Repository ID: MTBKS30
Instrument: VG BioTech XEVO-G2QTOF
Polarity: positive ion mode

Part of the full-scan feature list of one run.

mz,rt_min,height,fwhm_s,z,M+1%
147.929,10.36,1.7e2,2,-,-
353.088,10.36,1.3e2,2,-,-
284.909,10.37,2.8e2,1,-,-
449.110,10.37,2.0e2,4,-,-
284.261,10.37,1.4e2,2,-,-
148.061,10.37,2.8e2,7,-,-
85.076,10.38,3.1e2,3,-,-
147.926,10.38,1.3e2,3,-,-
160.098,10.38,1.7e2,4,-,-
284.271,10.38,1.5e2,2,-,-
286.912,10.39,1.8e2,1,-,-
182.965,10.39,2.2e2,3,-,-
251.141,10.39,1.4e2,4,-,-
114.015,10.41,1.3e2,5,-,-
188.976,10.42,1.3e2,5,-,-
286.905,10.42,1.3e2,5,-,-
188.961,10.43,2.5e2,3,-,-
255.235,10.43,2.2e2,3,-,-
297.239,10.43,1.4e2,3,-,-
131.533,10.43,3.9e2,4,-,-
449.113,10.43,2.5e2,2,-,-
160.981,10.43,1.7e2,6,-,-
141.983,10.43,4.0e2,6,-,-
85.076,10.43,2.0e2,1,-,-
130.049,10.44,2.9e2,3,-,-
178.990,10.44,1.6e2,6,-,-
354.412,10.44,1.5e2,1,-,-
148.058,10.44,1.5e2,1,-,-
147.931,10.44,1.9e2,2,-,-
90.507,10.45,4.3e2,3,-,-
114.016,10.45,1.8e2,2,-,-
297.246,10.45,1.3e2,2,-,-
115.964,10.45,1.3e2,1,-,-
279.235,10.46,1.7e2,3,-,-
141.984,10.46,3.6e2,6,-,-
188.956,10.46,3.0e2,2,-,-
147.934,10.46,1.6e2,3,-,-
113.017,10.47,3.9e2,1,-,-
165.980,10.47,1.4e2,2,-,-
148.059,10.47,2.4e2,4,-,-
281.245,10.47,2.5e2,6,-,-
149.932,10.47,1.7e2,1,-,-
297.242,10.47,1.5e2,2,-,-
301.216,10.48,4.0e2,3,-,-
182.962,10.48,3.3e2,5,-,-
110.019,10.48,1.8e2,2,-,-
284.911,10.49,3.6e2,4,-,-
112.517,10.49,3.8e2,3,-,-
163.042,10.50,3.2e2,4,-,-
106.085,10.50,1.8e2,2,-,-
149.025,10.50,1.5e2,1,-,-
137.966,10.50,1.3e2,2,-,-
147.930,10.51,2.9e2,1,-,-
153.960,10.51,1.4e2,2,-,-
449.107,10.51,2.5e2,2,-,-
130.047,10.51,2.0e2,2,-,-
149.928,10.51,1.8e2,3,-,-
297.238,10.51,1.8e2,3,-,-
138.054,10.51,1.7e2,3,-,-
223.967,10.51,1.4e2,2,-,-
186.979,10.52,3.2e2,3,-,-
195.994,10.52,2.2e2,1,-,-
153.123,10.53,1.5e2,2,-,-
130.050,10.53,2.1e2,4,-,-
449.112,10.53,2.0e2,2,-,-
149.935,10.53,1.7e2,1,-,-
158.960,10.53,1.9e2,3,-,-
102.128,10.54,2.3e2,4,-,-
255.235,10.54,2.0e2,4,-,-
255.227,10.54,2.9e2,1,-,-
267.269,10.54,2.7e2,1,-,-
165.984,10.55,1.4e2,5,-,-
171.145,10.55,1.3e2,2,-,-
149.023,10.55,1.3e2,3,-,-
101.071,10.56,2.5e2,8,-,-
153.959,10.56,1.4e2,3,-,-
190.958,10.59,3.3e2,4,-,-
91.501,10.59,2.5e2,4,-,-
132.532,10.59,1.7e2,3,-,-
178.994,10.59,1.4e2,4,-,-
286.908,10.59,2.5e2,4,-,-
147.928,10.59,1.8e2,3,-,-
160.983,10.60,1.5e2,1,-,-
279.090,10.60,1.4e2,2,-,-
281.247,10.60,2.2e2,3,-,-
111.118,10.60,1.3e2,1,-,-
186.984,10.60,2.4e2,5,-,-
110.021,10.60,1.7e2,2,-,-
153.128,10.61,1.4e2,2,-,-
284.273,10.61,1.4e2,2,-,-
121.065,10.62,1.4e2,1,-,-
284.264,10.62,2.5e2,2,-,-
147.932,10.62,2.3e2,5,-,-
149.925,10.63,1.4e2,3,-,-
160.979,10.63,1.3e2,2,-,-
114.015,10.63,1.4e2,3,-,-
142.991,10.64,1.3e2,3,-,-
188.957,10.64,2.9e2,12,-,-
255.230,10.64,2.7e2,1,-,-
121.063,10.64,1.4e2,1,-,-
149.021,10.64,1.3e2,1,-,-
173.131,10.64,1.4e2,1,-,-
224.989,10.65,1.5e2,1,-,-
143.957,10.65,1.5e2,2,-,-
109.522,10.65,1.5e2,9,-,-
190.956,10.66,2.8e2,4,-,-
141.986,10.66,2.4e2,2,-,-
265.250,10.66,1.5e2,2,-,-
281.251,10.67,1.8e2,1,-,-
148.061,10.67,1.5e2,2,-,-
140.996,10.68,2.7e2,4,-,-
256.914,10.68,1.5e2,3,-,-
178.988,10.68,1.7e2,2,-,-
121.066,10.68,1.7e2,2,-,-
169.085,10.68,1.3e2,2,-,-
284.908,10.69,3.0e2,1,-,-
223.990,10.69,3.9e2,5,-,-
115.965,10.69,1.7e2,2,-,-
91.504,10.69,2.7e2,2,-,-
112.515,10.70,2.1e2,3,-,-
149.929,10.71,2.3e2,2,-,-
256.916,10.72,1.7e2,4,-,-
147.928,10.72,1.4e2,6,-,-
112.519,10.72,3.7e2,3,-,-
148.063,10.72,1.3e2,2,-,-
186.981,10.73,4.4e2,6,-,-
286.918,10.73,1.4e2,2,-,-
140.994,10.73,3.1e2,2,-,-
281.249,10.73,2.1e2,4,-,-
102.128,10.73,2.0e2,3,-,-
132.530,10.73,1.5e2,4,-,-
114.017,10.73,1.5e2,5,-,-
284.911,10.73,3.7e2,4,-,-
141.983,10.73,3.5e2,4,-,-
354.408,10.73,2.8e2,4,-,-
243.886,10.74,1.5e2,2,-,-
110.022,10.76,2.2e2,3,-,-
112.516,10.77,2.8e2,4,-,-
158.961,10.77,1.5e2,3,-,-
188.977,10.77,1.4e2,2,-,-
195.992,10.77,1.4e2,8,-,-
131.534,10.77,3.3e2,4,-,-
284.269,10.78,2.3e2,2,-,-
255.236,10.79,2.5e2,2,-,-
110.018,10.79,1.3e2,2,-,-
113.014,10.79,2.0e2,1,-,-
228.232,10.79,1.4e2,1,-,-
284.908,10.80,2.3e2,2,-,-
223.983,10.80,1.7e2,2,-,-
190.960,10.80,3.5e2,3,-,-
281.249,10.81,2.2e2,2,-,-
90.511,10.81,1.6e2,2,-,-
190.954,10.82,1.8e2,2,-,-
607.241,10.82,1.7e2,1,-,-
336.330,10.82,1.5e2,2,-,-
121.065,10.83,1.7e2,3,-,-
228.228,10.83,1.4e2,2,-,-
445.286,10.83,1.7e2,3,-,-
227.204,10.83,1.5e2,2,-,-
85.073,10.83,1.5e2,1,-,-
422.392,10.84,2.4e2,1,-,-
607.253,10.84,2.2e2,3,1,64
811.519,10.84,1.8e2,2,-,-
319.288,10.85,2.2e2,1,-,-
702.528,10.85,2.0e2,1,-,-
171.153,10.85,3.2e2,1,-,-
401.264,10.85,1.6e2,3,-,-
239.235,10.85,1.4e2,2,-,-
171.139,10.85,1.3e2,6,-,-
449.110,10.86,2.8e2,5,-,-
299.259,10.86,2.4e2,7,-,-
280.265,10.86,2.9e2,2,-,-
111.522,10.86,2.2e2,2,-,-
268.078,10.86,1.5e2,2,-,-
321.221,10.86,1.4e2,10,-,-
280.257,10.86,1.4e2,2,-,-
570.609,10.87,3.5e2,4,-,-
275.258,10.87,3.0e2,3,-,-
421.359,10.87,2.5e2,4,-,-
553.430,10.87,2.2e2,6,-,-
163.039,10.87,2.0e2,9,-,-
465.393,10.87,1.6e2,1,-,-
354.409,10.87,2.9e2,2,-,-
265.259,10.87,1.8e2,6,-,-
251.047,10.87,1.5e2,2,-,-
445.122,10.88,3.1e2,5,-,-
614.475,10.88,2.7e2,7,-,-
381.079,10.88,2.6e2,5,-,-
571.598,10.88,2.4e2,5,-,-
207.159,10.88,2.3e2,2,-,-
139.988,10.88,1.9e2,9,-,-
510.416,10.88,1.6e2,5,-,-
213.222,10.88,1.6e2,5,-,-
353.081,10.88,1.4e2,3,-,-
422.347,10.88,1.3e2,5,-,-
522.596,10.89,2.2e2,2,-,-
297.079,10.89,1.6e2,2,-,-
293.218,10.89,1.6e2,3,-,-
554.448,10.89,1.3e2,5,-,-
447.091,10.89,1.3e2,6,-,-
723.465,10.90,2.6e2,11,1,33
509.414,10.90,2.6e2,5,-,-
548.362,10.90,1.7e2,3,-,-
263.243,10.90,1.6e2,9,-,-
123.117,10.90,1.6e2,7,-,-
446.115,10.90,1.4e2,4,-,-
466.407,10.93,3.9e2,9,-,-
702.538,10.93,2.3e2,6,-,-
378.329,10.93,2.1e2,4,-,-
465.368,10.93,1.8e2,5,-,-
235.205,10.93,1.7e2,7,-,-
114.091,10.93,1.6e2,12,-,-
181.117,10.93,1.5e2,6,-,-
834.618,10.93,1.4e2,8,-,-
680.432,10.93,1.3e2,6,-,-
658.508,10.94,3.7e2,10,-,-
679.440,10.94,3.2e2,8,-,-
373.267,10.94,2.9e2,5,-,-
460.316,10.94,2.6e2,8,-,-
137.133,10.94,2.6e2,8,-,-
591.373,10.94,2.5e2,13,-,-
635.426,10.94,2.4e2,6,-,-
195.121,10.94,1.6e2,8,-,-
321.214,10.94,1.4e2,10,-,-
547.367,10.95,4.4e2,8,-,-
153.125,10.95,4.0e2,13,-,-
373.251,10.95,2.2e2,4,-,-
151.096,10.95,2.2e2,14,-,-
449.103,10.95,2.0e2,13,-,-
635.403,10.95,2.0e2,9,-,-
349.175,10.95,1.9e2,5,-,-
746.577,10.95,1.7e2,6,-,-
111.117,10.95,1.6e2,7,-,-
109.100,10.96,2.6e2,7,-,-
187.131,10.96,2.2e2,6,-,-
422.384,10.97,4.2e2,4,-,-
526.444,10.97,2.7e2,8,-,-
483.402,10.97,2.1e2,8,-,-
123.114,10.97,1.8e2,5,-,-
333.291,10.97,1.8e2,4,-,-
285.270,10.97,1.7e2,7,-,-
158.154,10.97,1.7e2,8,-,-
502.374,10.97,1.5e2,7,-,-
549.181,10.97,1.4e2,7,-,-
326.378,10.97,1.3e2,10,-,-
245.112,10.98,2.3e2,4,-,-
333.308,10.98,2.1e2,9,-,-
528.242,10.98,1.9e2,6,-,-
110.018,10.98,1.9e2,8,-,-
181.123,10.98,1.7e2,3,-,-
927.248,10.98,1.6e2,7,-,-
595.280,10.99,3.9e2,8,-,-
223.986,10.99,1.5e2,8,-,-
372.265,10.99,1.4e2,9,-,-
251.185,11.00,3.4e2,6,-,-
136.021,11.00,3.0e2,16,-,-
548.370,11.00,1.7e2,4,-,-
347.182,11.00,1.6e2,8,-,-
443.338,11.00,1.4e2,8,-,-
279.233,11.01,4.3e2,15,-,-
295.223,11.01,3.8e2,6,-,-
268.266,11.01,1.8e2,6,-,-
242.288,11.01,1.6e2,6,-,-
678.480,11.01,1.6e2,11,-,-
449.113,11.01,1.5e2,6,-,-
391.282,11.03,4.2e2,10,-,-
279.094,11.03,3.1e2,7,-,-
309.209,11.03,2.9e2,6,-,-
547.370,11.03,2.7e2,7,-,-
595.294,11.03,2.0e2,8,-,-
279.166,11.03,1.7e2,8,-,-
127.112,11.03,1.5e2,5,-,-
79.021,11.06,3.4e2,26,-,-
289.141,11.06,3.3e2,7,-,-
240.158,11.06,3.0e2,9,-,-
184.984,11.06,2.6e2,10,-,-
356.354,11.06,2.6e2,6,-,-
326.372,11.06,1.9e2,8,-,-
86.079,11.06,1.9e2,13,-,-
392.294,11.06,1.8e2,18,-,-
419.319,11.06,1.4e2,5,-,-
245.120,11.07,2.7e2,8,-,-
421.349,11.07,2.5e2,5,-,-
355.411,11.07,2.1e2,6,-,-
359.229,11.07,1.4e2,7,-,-
271.275,11.09,3.1e2,6,-,-
591.382,11.09,2.1e2,10,-,-
189.959,11.09,2.0e2,16,-,-
284.333,11.09,1.8e2,8,-,-
590.375,11.09,1.6e2,7,-,-
195.124,11.09,1.5e2,3,-,-
620.269,11.10,4.1e2,3,-,-
235.182,11.10,4.1e2,4,-,-
293.208,11.10,2.5e2,9,-,-
224.163,11.10,2.2e2,4,-,-
309.227,11.10,1.9e2,12,-,-
746.585,11.10,1.6e2,4,-,-
351.191,11.10,1.6e2,4,-,-
265.252,11.10,1.4e2,3,-,-
102.071,11.10,1.4e2,10,-,-
169.085,11.11,1.8e2,6,-,-
315.250,11.13,3.8e2,8,-,-
100.077,11.13,2.7e2,13,-,-
611.343,11.13,1.4e2,10,-,-
170.096,11.14,2.7e2,16,-,-
283.252,11.14,2.3e2,5,-,-
240.166,11.14,1.9e2,5,-,-
565.133,11.14,1.6e2,8,-,-
679.460,11.14,1.4e2,5,-,-
590.402,11.14,2.9e2,8,-,-
103.954,11.14,2.0e2,13,-,-
179.064,11.14,1.6e2,9,-,-
231.101,11.14,1.5e2,8,-,-
235.134,11.15,2.8e2,8,-,-
279.226,11.15,2.5e2,6,-,-
565.147,11.15,2.4e2,4,-,-
336.327,11.15,2.1e2,3,-,-
145.987,11.15,1.8e2,5,-,-
128.108,11.15,1.8e2,7,-,-
354.415,11.16,3.6e2,10,-,-
187.126,11.16,3.5e2,20,-,-
621.260,11.16,2.3e2,4,-,-
349.181,11.16,2.0e2,3,-,-
811.416,11.16,1.8e2,7,-,-
195.123,11.16,1.7e2,7,-,-
151.099,11.16,1.5e2,6,-,-
565.163,11.16,1.4e2,12,-,-
781.514,11.16,1.3e2,9,-,-
251.189,11.17,3.4e2,5,-,-
184.988,11.17,1.7e2,7,-,-
399.174,11.17,1.7e2,6,-,-
377.319,11.20,1.4e2,9,-,-
279.096,11.21,2.3e2,16,-,-
236.969,11.21,1.4e2,5,-,-
590.248,11.22,1.9e2,4,-,-
459.293,11.22,1.8e2,3,-,-
496.423,11.22,1.8e2,7,-,-
354.285,11.22,1.7e2,4,-,-
295.233,11.22,1.6e2,6,-,-
584.474,11.22,1.6e2,7,-,-
111.017,11.22,1.5e2,6,-,-
108.904,11.22,1.4e2,7,-,-
151.094,11.23,2.0e2,3,-,-
415.179,11.23,1.8e2,5,-,-
680.439,11.23,1.6e2,6,-,-
336.045,11.23,1.6e2,6,-,-
415.278,11.23,1.4e2,4,-,-
142.096,11.24,3.8e2,10,-,-
284.328,11.24,2.3e2,2,-,-
517.343,11.24,1.9e2,6,-,-
540.442,11.24,1.7e2,5,-,-
170.093,11.24,1.7e2,2,-,-
86.078,11.24,1.5e2,4,-,-
525.223,11.25,2.8e2,6,-,-
279.229,11.25,2.4e2,4,-,-
429.304,11.25,1.7e2,2,-,-
103.131,11.25,1.7e2,29,-,-
679.453,11.25,1.7e2,7,-,-
351.198,11.25,1.6e2,8,-,-
825.543,11.25,1.4e2,10,-,-
145.983,11.26,2.1e2,4,-,-
561.372,11.26,1.6e2,5,-,-
391.340,11.26,1.3e2,5,-,-
605.405,11.27,2.4e2,8,-,-
385.264,11.27,2.3e2,3,-,-
103.957,11.27,2.0e2,3,-,-
626.656,11.27,1.6e2,11,-,-
509.184,11.27,1.6e2,10,-,-
525.231,11.27,3.2e2,5,-,-
169.086,11.27,2.2e2,4,-,-
363.154,11.27,2.1e2,5,-,-
767.507,11.27,1.8e2,4,-,-
233.080,11.27,1.7e2,14,-,-
566.152,11.27,1.7e2,19,-,-
723.454,11.27,1.6e2,5,-,-
309.203,11.27,1.5e2,6,-,-
102.093,11.27,1.4e2,8,-,-
326.378,11.27,1.4e2,5,-,-
184.988,11.27,1.3e2,3,-,-
102.071,11.28,2.3e2,7,-,-
234.966,11.28,1.6e2,2,-,-
746.562,11.28,1.5e2,3,-,-
767.480,11.29,1.8e2,7,-,-
267.272,11.29,1.2e2,6,-,-
189.963,11.30,2.5e2,6,-,-
142.122,11.30,1.7e2,6,-,-
565.132,11.30,1.5e2,9,-,-
484.413,11.30,1.5e2,6,-,-
321.134,11.30,1.4e2,5,-,-
347.179,11.34,3.3e2,7,-,-
413.176,11.34,2.3e2,8,-,-
130.122,11.34,2.2e2,14,-,-
415.189,11.34,1.9e2,6,-,-
170.092,11.34,1.6e2,4,-,-
383.187,11.34,2.4e2,5,-,-
335.196,11.35,4.1e2,8,-,-
182.190,11.35,2.5e2,7,-,-
369.200,11.35,2.4e2,7,-,-
234.958,11.35,2.1e2,8,-,-
337.210,11.35,1.4e2,5,-,-
